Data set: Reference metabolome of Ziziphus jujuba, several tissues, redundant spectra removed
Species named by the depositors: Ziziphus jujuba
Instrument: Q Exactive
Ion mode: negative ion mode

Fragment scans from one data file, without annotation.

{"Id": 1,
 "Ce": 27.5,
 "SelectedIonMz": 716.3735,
 "peaks": {"61.9883": 100}}

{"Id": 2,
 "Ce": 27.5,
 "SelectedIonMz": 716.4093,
 "peaks": {"61.9883": 100}}

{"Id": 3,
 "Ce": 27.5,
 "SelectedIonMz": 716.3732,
 "peaks": {"61.9883": 100}}

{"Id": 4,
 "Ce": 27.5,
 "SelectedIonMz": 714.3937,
 "peaks": {"61.9883": 100}}

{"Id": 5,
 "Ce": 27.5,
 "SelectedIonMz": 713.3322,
 "peaks": {"61.9883": 100, "59.0138": 1}}

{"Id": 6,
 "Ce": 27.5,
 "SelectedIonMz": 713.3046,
 "peaks": {"161.0246": 100, "713.3047": 59, "133.0298": 35, "135.0455": 11, "179.0351": 6, "162.0280": 6, "71.0139": 4, "59.0138": 4, "101.0245": 3, "142.0667": 3, "85.0296": 2, "113.0248": 2, "204.0667": 2, "132.0218": 2, "551.2487": 2, "117.0349": 2, "89.0245": 1, "134.0373": 1}}

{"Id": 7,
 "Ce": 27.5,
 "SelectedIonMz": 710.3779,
 "peaks": {"61.9883": 100, "59.0138": 1}}

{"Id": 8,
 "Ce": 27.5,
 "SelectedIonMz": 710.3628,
 "peaks": {"61.9883": 100}}

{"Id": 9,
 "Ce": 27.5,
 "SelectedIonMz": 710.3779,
 "peaks": {"61.9883": 100, "59.0138": 1}}

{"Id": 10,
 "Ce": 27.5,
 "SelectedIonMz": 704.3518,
 "peaks": {"61.9883": 100}}

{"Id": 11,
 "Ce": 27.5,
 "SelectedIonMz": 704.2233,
 "peaks": {"61.9883": 100, "704.2314": 2}}

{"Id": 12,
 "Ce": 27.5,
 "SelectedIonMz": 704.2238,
 "peaks": {"61.9883": 100, "59.0138": 2, "209.1182": 2, "277.2176": 2, "558.1924": 1}}

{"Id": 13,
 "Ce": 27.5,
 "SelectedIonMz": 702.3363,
 "peaks": {"61.9883": 100}}

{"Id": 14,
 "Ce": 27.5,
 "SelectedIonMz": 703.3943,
 "peaks": {"147.0454": 100, "165.0559": 87, "207.0663": 64, "59.0138": 42, "148.0488": 6, "119.0505": 6, "72.9931": 5, "166.0594": 5, "208.0699": 5, "204.0666": 4, "142.0664": 1, "452.1194": 1, "158.0614": 1}}

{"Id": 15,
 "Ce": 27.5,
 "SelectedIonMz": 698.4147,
 "peaks": {"61.9883": 100, "621.3289": 1, "639.3417": 1}}

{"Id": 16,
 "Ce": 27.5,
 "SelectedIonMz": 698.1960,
 "peaks": {"150.0563": 100, "108.0457": 88, "356.0990": 14, "151.0598": 5, "109.0491": 4, "312.1095": 2, "357.1028": 2, "161.0247": 1, "59.0139": 1, "135.0454": 1}}

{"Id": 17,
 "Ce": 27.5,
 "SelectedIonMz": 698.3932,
 "peaks": {"61.9883": 100, "201.1133": 3, "278.2206": 2, "277.2171": 2, "202.1167": 1}}

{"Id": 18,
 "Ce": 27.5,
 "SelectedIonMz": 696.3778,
 "peaks": {"61.9883": 100, "633.3810": 2}}

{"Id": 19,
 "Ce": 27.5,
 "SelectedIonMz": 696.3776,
 "peaks": {"61.9883": 100, "633.3815": 2}}

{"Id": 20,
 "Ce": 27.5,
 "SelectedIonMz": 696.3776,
 "peaks": {"61.9883": 100, "59.0138": 1}}

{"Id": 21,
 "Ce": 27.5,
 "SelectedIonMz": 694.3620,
 "peaks": {"61.9883": 100, "631.3657": 4, "471.3498": 1, "472.3492": 1}}

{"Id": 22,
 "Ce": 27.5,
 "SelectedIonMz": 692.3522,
 "peaks": {"61.9883": 100}}

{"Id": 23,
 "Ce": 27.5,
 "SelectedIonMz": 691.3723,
 "peaks": {"529.3169": 100, "530.3203": 20, "691.3723": 18, "61.9883": 18, "453.3011": 8, "59.0138": 5, "391.3015": 5, "467.3173": 4, "547.3264": 4, "511.3069": 3, "60.9932": 2, "295.2058": 2, "363.2698": 2, "71.0139": 2, "435.2906": 1, "454.3039": 1}}

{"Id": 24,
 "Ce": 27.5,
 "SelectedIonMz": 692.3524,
 "peaks": {"61.9883": 100}}

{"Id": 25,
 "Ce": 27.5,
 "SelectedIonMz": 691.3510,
 "peaks": {"569.3124": 100, "121.0297": 43, "570.3159": 19, "691.3511": 8, "59.0138": 5, "61.9883": 4, "93.0348": 1, "137.0247": 1, "122.0332": 1}}

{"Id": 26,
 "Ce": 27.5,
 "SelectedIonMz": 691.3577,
 "peaks": {"209.1185": 100, "201.1134": 22, "227.1291": 15, "61.9884": 8, "253.0929": 8, "210.1218": 6, "83.0503": 4, "59.0138": 4, "71.0139": 3, "163.1132": 3, "235.0819": 3, "101.0245": 2, "445.2086": 2, "165.1286": 2, "89.0246": 2, "113.0248": 1, "171.1030": 1, "158.0822": 1}}

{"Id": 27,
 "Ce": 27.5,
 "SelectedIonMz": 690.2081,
 "peaks": {"627.2112": 100, "628.2138": 33, "551.1933": 31, "61.9883": 28, "495.1678": 12, "552.1957": 9, "630.2145": 7, "481.1495": 5, "496.1687": 3, "572.1556": 3, "536.1689": 3, "554.1968": 3, "586.1702": 3, "595.1863": 3, "540.1682": 2, "452.1494": 2, "59.0138": 2, "482.1539": 2}}

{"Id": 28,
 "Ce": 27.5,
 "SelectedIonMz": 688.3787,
 "peaks": {"61.9884": 100, "59.0138": 1, "209.1185": 1, "71.0140": 1}}

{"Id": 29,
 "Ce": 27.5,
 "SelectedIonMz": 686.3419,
 "peaks": {"61.9883": 100, "69.4038": 1}}

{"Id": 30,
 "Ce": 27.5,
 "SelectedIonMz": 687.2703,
 "peaks": {"59.0138": 100, "687.2697": 31, "541.2094": 21, "627.2468": 10, "467.1719": 7, "61.9883": 5, "542.2120": 5, "558.1768": 5, "481.1886": 2, "628.2500": 2, "526.1875": 2, "483.2049": 2, "468.1774": 2, "60.0173": 1, "572.1942": 1, "559.1816": 1}}

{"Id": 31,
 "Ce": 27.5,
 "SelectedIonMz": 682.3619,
 "peaks": {"61.9883": 100, "623.3453": 5, "171.1030": 4, "619.3649": 3, "59.0138": 2, "387.2542": 1, "293.2118": 1}}

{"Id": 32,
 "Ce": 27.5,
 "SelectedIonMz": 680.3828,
 "peaks": {"61.9883": 100}}

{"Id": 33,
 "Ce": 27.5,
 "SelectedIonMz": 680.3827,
 "peaks": {"61.9883": 100, "500.3465": 8, "499.3427": 4, "89.0246": 2, "71.0140": 1, "59.0137": 1}}

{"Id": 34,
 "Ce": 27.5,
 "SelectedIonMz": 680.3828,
 "peaks": {"61.9883": 100, "617.3867": 1}}

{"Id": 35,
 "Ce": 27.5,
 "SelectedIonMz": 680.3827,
 "peaks": {"61.9883": 100, "283.2643": 8, "397.1354": 8, "71.0139": 3, "415.1462": 3, "59.0138": 3, "89.0246": 2, "101.0247": 2, "113.0247": 1, "125.0247": 1}}

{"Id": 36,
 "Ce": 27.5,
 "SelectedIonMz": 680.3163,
 "peaks": {"61.9883": 100, "59.0138": 2, "71.0139": 1}}

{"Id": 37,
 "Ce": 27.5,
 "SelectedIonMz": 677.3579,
 "peaks": {"515.3012": 100, "677.3560": 29, "516.3045": 19, "61.9883": 11, "471.3111": 11, "59.0138": 4, "209.1184": 4, "171.1028": 4, "453.3011": 3, "533.3129": 3, "71.0139": 2, "409.3112": 2, "469.2947": 2, "472.3130": 2, "497.2917": 2, "89.0244": 1, "101.0247": 1, "455.2662": 1}}

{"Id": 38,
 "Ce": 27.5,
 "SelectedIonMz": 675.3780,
 "peaks": {"469.3322": 100, "470.3357": 20, "61.9883": 7, "112.9883": 7, "71.0138": 5, "205.0354": 5, "471.3483": 5, "142.9986": 4, "643.3355": 4, "111.0089": 3, "173.0090": 3, "211.1340": 3, "59.0138": 2, "169.1239": 2, "115.0038": 2, "129.0196": 2, "83.0139": 2, "85.0297": 2}}

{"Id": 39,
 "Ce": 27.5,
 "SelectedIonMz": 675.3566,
 "peaks": {"675.3561": 100, "121.0297": 53, "59.0138": 36, "553.3157": 7, "61.9883": 5, "122.0333": 2, "554.3199": 1, "525.3196": 1}}

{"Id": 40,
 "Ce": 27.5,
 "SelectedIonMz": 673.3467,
 "peaks": {"209.1184": 100, "227.1290": 14, "210.1217": 6, "253.0930": 6, "83.0503": 4, "163.1131": 4, "59.0138": 2, "165.1286": 2, "71.0138": 2, "101.0245": 2, "235.0824": 2, "171.1030": 1, "89.0245": 1, "61.9883": 1, "113.0246": 1, "80.0268": 1, "81.0347": 1, "445.2087": 1}}

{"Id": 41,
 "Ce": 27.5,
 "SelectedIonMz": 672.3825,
 "peaks": {"61.9883": 100, "209.1185": 2}}

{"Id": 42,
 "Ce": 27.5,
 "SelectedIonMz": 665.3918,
 "peaks": {"665.3992": 100, "59.0138": 55, "71.0139": 39, "89.0246": 35, "61.9883": 26, "101.0246": 24, "113.0247": 15, "119.0352": 14, "85.0297": 8, "629.3572": 7, "179.0560": 5, "503.3298": 5, "72.9932": 4, "58.0060": 3, "95.0138": 3, "630.3629": 3, "83.0139": 2, "143.0354": 2}}

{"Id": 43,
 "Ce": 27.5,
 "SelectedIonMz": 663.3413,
 "peaks": {"161.0247": 100, "663.3400": 85, "133.0298": 30, "61.9884": 16, "135.0455": 9, "59.0138": 8, "162.0282": 5, "179.0351": 5, "71.0139": 4, "101.0246": 3, "85.0296": 2, "89.0245": 2, "113.0247": 2, "257.0819": 2, "117.0349": 1, "187.0767": 1, "132.0219": 1, "83.0139": 1}}

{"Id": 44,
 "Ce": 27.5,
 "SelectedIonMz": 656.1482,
 "peaks": {"593.1516": 100, "284.0327": 76, "255.0299": 44, "285.0396": 31, "61.9883": 28, "227.0352": 24, "594.1552": 19, "256.0353": 6, "229.0504": 3, "257.0451": 2, "286.0437": 2, "151.0038": 2, "204.0665": 1, "228.0389": 1, "142.0664": 1, "59.0139": 1, "163.0041": 1, "107.0143": 1}}

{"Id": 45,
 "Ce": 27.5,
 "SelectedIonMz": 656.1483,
 "peaks": {"593.1514": 100, "285.0403": 66, "284.0327": 51, "255.0298": 38, "61.9883": 23, "227.0351": 22, "594.1547": 21, "229.0508": 7, "286.0440": 5, "256.0353": 5, "257.0450": 4, "163.0040": 2, "151.0037": 2, "228.0398": 2, "185.0611": 1, "187.0400": 1, "211.0400": 1, "199.0408": 1}}

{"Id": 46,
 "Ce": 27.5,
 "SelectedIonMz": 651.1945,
 "peaks": {"147.0454": 100, "165.0559": 86, "207.0664": 59, "59.0138": 41, "161.0248": 14, "399.1302": 12, "119.0503": 6, "148.0488": 5, "208.0701": 4, "72.9932": 4, "166.0595": 4, "133.0296": 3, "71.0139": 2, "142.0667": 2, "204.0672": 1, "400.1332": 1, "135.0456": 1, "61.9884": 1}}

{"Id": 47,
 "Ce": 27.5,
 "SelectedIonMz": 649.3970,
 "peaks": {"469.3323": 100, "470.3360": 18, "89.0246": 6, "71.0139": 5, "179.0564": 4, "101.0246": 4, "59.0138": 3, "119.0353": 2, "343.1913": 2, "61.9883": 1, "104.9283": 1, "161.0457": 1}}

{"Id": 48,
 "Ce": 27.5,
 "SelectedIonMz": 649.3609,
 "peaks": {"487.3067": 100, "649.3612": 16, "488.3102": 16, "529.3165": 10, "61.9891": 5, "443.3167": 5, "59.0146": 5, "171.1029": 3, "425.3066": 3, "71.0148": 2, "209.1187": 2, "530.3226": 2, "101.0256": 2, "113.0260": 2, "85.0308": 1, "60.9939": 1, "89.0257": 1, "605.4097": 1}}

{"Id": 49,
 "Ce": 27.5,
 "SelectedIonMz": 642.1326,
 "peaks": {"300.0276": 100, "579.1360": 98, "271.0248": 46, "255.0298": 22, "580.1400": 17, "301.0326": 12, "61.9883": 11, "243.0297": 7, "272.0294": 5, "151.0040": 4, "178.9991": 3, "227.0350": 2, "142.0663": 2, "254.0222": 2, "299.0191": 2, "256.0337": 2, "59.0138": 2, "138.0199": 1}}

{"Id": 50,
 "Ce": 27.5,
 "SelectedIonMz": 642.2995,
 "peaks": {"61.9883": 100}}

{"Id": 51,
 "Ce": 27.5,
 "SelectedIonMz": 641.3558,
 "peaks": {"211.1341": 100, "183.1392": 6, "212.1374": 6, "447.2234": 5, "253.0929": 4, "193.1235": 2, "59.0138": 1, "71.0139": 1, "235.0821": 1, "101.0246": 1, "623.3453": 1, "61.9883": 1, "89.0246": 1}}

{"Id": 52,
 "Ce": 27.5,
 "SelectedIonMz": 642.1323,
 "peaks": {"300.0277": 100, "579.1362": 95, "271.0247": 47, "255.0299": 20, "580.1396": 14, "301.0323": 12, "243.0300": 7, "272.0293": 5, "61.9883": 4, "151.0042": 4, "178.9991": 3, "299.0204": 2, "254.0221": 1, "108.0217": 1, "256.0336": 1, "227.0347": 1, "226.0275": 1, "244.0355": 1}}

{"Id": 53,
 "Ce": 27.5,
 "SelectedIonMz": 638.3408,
 "peaks": {"61.9883": 100, "209.1183": 2, "211.1347": 2}}

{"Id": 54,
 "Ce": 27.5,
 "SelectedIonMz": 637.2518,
 "peaks": {"147.0455": 100, "165.0559": 92, "207.0665": 60, "59.0138": 44, "119.0505": 7, "61.9884": 5, "166.0594": 5, "72.9931": 4, "148.0487": 4, "208.0698": 3, "71.0139": 3, "172.0982": 2, "499.2181": 2, "130.0878": 2, "113.0246": 2, "529.2261": 2, "83.0139": 1, "161.0246": 1}}

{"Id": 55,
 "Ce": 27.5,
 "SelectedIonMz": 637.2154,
 "peaks": {"88.9882": 100, "60.9931": 15, "61.9883": 9, "341.0880": 6, "161.0247": 5, "179.0352": 5, "59.0138": 4, "71.0139": 3, "135.0454": 3, "89.0245": 3, "281.0667": 3, "101.0246": 2, "175.0403": 2, "221.0460": 2, "547.2180": 2, "251.0562": 2, "85.0296": 2, "133.0301": 1}}

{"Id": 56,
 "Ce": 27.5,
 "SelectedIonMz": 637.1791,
 "peaks": {"147.0455": 100, "165.0560": 90, "207.0665": 64, "59.0138": 47, "385.1141": 9, "61.9883": 7, "119.0505": 7, "148.0489": 6, "267.0723": 5, "166.0595": 5, "72.9931": 4, "113.0247": 4, "208.0700": 4, "71.0139": 3, "85.0298": 3, "249.0622": 2, "70.9371": 2, "89.0245": 1}}

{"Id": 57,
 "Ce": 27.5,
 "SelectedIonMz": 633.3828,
 "peaks": {"633.3812": 100, "145.0298": 30, "163.0403": 22, "119.0505": 21, "471.3124": 14, "117.0349": 10, "485.3302": 5, "61.9883": 3, "472.3156": 2, "589.3914": 2, "146.0332": 2, "121.0302": 2, "469.3335": 1, "162.8393": 1, "164.0434": 1, "441.3371": 1, "486.3286": 1, "59.0137": 1}}

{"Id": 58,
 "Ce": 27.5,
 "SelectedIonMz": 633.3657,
 "peaks": {"453.3010": 100, "454.3042": 18, "409.3112": 13, "410.3139": 3, "407.2960": 2, "161.0249": 1, "633.3606": 1, "61.9883": 1, "71.0138": 1, "101.0245": 1, "89.0247": 1}}

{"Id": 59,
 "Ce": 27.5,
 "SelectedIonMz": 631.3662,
 "peaks": {"631.3654": 100, "145.0298": 43, "119.0504": 28, "163.0403": 25, "117.0348": 15, "469.3341": 13, "587.3746": 7, "483.3108": 5, "61.9883": 4, "146.0333": 2, "467.3180": 2, "470.3360": 2, "121.0297": 2, "588.3783": 2, "164.0434": 1, "439.3212": 1, "120.0542": 1, "484.3177": 1}}

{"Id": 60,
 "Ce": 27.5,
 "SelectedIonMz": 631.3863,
 "peaks": {"469.3322": 100, "470.3358": 19, "101.0245": 3, "161.0455": 1, "113.0247": 1}}

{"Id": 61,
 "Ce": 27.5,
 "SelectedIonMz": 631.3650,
 "peaks": {"631.3654": 100, "145.0298": 42, "119.0505": 29, "163.0404": 23, "117.0349": 13, "587.3757": 5, "121.0298": 2, "471.3483": 2, "146.0332": 2, "467.3162": 2, "61.9884": 2, "120.0540": 1, "164.0438": 1, "588.3780": 1, "93.0345": 1, "160.8423": 1, "162.0328": 1, "472.3502": 1}}

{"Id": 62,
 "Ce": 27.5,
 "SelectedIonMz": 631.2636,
 "peaks": {"569.2622": 100, "587.2727": 47, "110.0229": 41, "631.2682": 23, "155.0803": 20, "458.2296": 19, "570.2656": 17, "149.0334": 13, "206.0824": 11, "588.2759": 10, "129.1014": 10, "342.1095": 10, "249.0878": 10, "111.0069": 10, "242.1873": 10, "266.1145": 9, "188.0719": 8, "61.9869": 8}}

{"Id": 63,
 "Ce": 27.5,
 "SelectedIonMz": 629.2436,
 "peaks": {"629.2437": 100, "99.9260": 63, "115.9210": 43, "116.9287": 7, "61.9884": 7, "100.9261": 4, "59.0138": 3, "96.9697": 3, "529.3163": 2, "467.2838": 2, "587.3431": 2, "78.9591": 2, "116.9210": 2, "211.1338": 2, "71.0136": 2, "466.2803": 2, "96.9603": 1, "229.1436": 1}}

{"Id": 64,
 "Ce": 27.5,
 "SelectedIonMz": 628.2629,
 "peaks": {"61.9883": 100, "59.0138": 2, "161.0250": 1, "71.0140": 1}}

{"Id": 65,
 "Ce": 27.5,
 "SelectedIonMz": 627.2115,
 "peaks": {"627.2113": 100, "551.1934": 38, "495.1679": 16, "552.1961": 11, "481.1509": 8, "595.1839": 8, "496.1714": 5, "452.1489": 4, "536.1685": 3, "540.1700": 3, "572.1561": 3, "586.1713": 2, "596.1874": 2, "535.1636": 2, "482.1537": 2, "509.1845": 2, "438.1328": 2, "508.1774": 2}}

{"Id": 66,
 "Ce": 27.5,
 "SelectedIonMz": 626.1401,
 "peaks": {"61.9883": 100, "563.1414": 73, "284.0326": 56, "255.0298": 33, "301.0331": 16, "227.0352": 14, "300.0277": 14, "285.0387": 11, "564.1440": 11, "464.0919": 8, "463.0878": 7, "271.0250": 6, "256.0341": 6, "302.0378": 5, "151.0039": 5, "272.0285": 4, "59.0138": 3, "161.0249": 2}}

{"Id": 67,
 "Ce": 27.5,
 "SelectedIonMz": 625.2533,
 "peaks": {"589.2310": 100, "625.2527": 55, "61.9899": 36, "155.0859": 31, "590.2343": 19, "96.0116": 15, "492.2140": 14, "565.2303": 11, "249.0879": 11, "607.2403": 7, "129.1064": 6, "135.0231": 6, "206.0860": 6, "146.0642": 6, "98.0272": 6, "188.0751": 6, "328.0935": 5, "148.0799": 5}}

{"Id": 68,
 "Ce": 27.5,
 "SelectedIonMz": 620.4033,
 "peaks": {"61.9883": 100}}

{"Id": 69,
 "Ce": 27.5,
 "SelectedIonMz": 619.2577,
 "peaks": {"459.1823": 100, "619.2574": 93, "533.2188": 83, "518.1954": 45, "460.1858": 18, "473.1982": 14, "534.2229": 14, "416.1648": 11, "519.1974": 9, "532.2104": 9, "474.2054": 8, "61.9883": 7, "587.2314": 6, "503.1707": 3, "430.1791": 3, "401.1400": 2, "429.1731": 2, "415.1554": 2}}

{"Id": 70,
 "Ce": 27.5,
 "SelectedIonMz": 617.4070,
 "peaks": {"455.3530": 100, "456.3562": 19, "101.0246": 3, "113.0251": 2, "161.0459": 2}}

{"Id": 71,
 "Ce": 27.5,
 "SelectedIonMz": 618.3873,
 "peaks": {"61.9883": 100, "555.3899": 8, "255.2331": 3, "556.3923": 1, "225.1147": 1, "555.3105": 1}}

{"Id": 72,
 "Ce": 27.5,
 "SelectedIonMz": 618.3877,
 "peaks": {"61.9883": 100}}

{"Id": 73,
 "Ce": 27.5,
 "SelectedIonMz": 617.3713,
 "peaks": {"469.3323": 100, "470.3358": 20, "61.9882": 1}}

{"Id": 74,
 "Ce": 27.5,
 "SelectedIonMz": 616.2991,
 "peaks": {"61.9883": 100, "59.0138": 29, "71.0139": 2, "467.3024": 2, "509.3118": 2, "101.0246": 1}}
